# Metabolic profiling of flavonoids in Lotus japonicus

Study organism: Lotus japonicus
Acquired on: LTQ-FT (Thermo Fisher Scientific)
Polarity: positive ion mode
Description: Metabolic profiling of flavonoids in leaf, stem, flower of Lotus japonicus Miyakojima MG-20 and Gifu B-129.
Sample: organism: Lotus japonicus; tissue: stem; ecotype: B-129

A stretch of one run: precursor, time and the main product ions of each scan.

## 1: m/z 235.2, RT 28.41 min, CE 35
MAJOR:
85.9
MINOR:
86.9

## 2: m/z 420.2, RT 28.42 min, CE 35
MAJOR:
273.1
MINOR:
259.0, 274.1, 287.0, 402.1

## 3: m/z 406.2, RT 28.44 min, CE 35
MAJOR:
259.1
MINOR:
208.9, 260.0, 277.0, 284.9, 312.8, 388.1, 389.1

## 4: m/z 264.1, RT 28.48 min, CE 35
MAJOR:
101.9
MINOR:
103.0

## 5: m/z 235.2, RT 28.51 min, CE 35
MAJOR:
86.0
MINOR:
87.0

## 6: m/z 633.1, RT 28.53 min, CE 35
MAJOR:
471.0, 471.9, 472.1
MINOR:
309.0, 472.8, 473.0, 550.0

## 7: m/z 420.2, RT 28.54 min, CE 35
MAJOR:
273.1
MINOR:
259.0, 274.1, 287.0, 402.1

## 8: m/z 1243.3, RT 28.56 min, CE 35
MAJOR:
633.0, 634.1
MINOR:
471.0, 472.1

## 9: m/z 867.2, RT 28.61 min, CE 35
MAJOR:
407.0, 419.1, 576.8, 577.9, 578.9, 721.1, 722.1
MINOR:
289.0, 397.0, 424.9, 426.9, 435.0, 437.0, 714.9

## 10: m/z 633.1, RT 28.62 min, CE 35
MAJOR:
471.0, 472.0
MINOR:
309.0, 473.1

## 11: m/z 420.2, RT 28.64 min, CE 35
MAJOR:
273.0
MINOR:
274.1, 287.0, 402.1

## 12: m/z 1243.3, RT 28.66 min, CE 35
MAJOR:
633.1, 634.1
MINOR:
471.0, 472.1, 810.4, 810.9
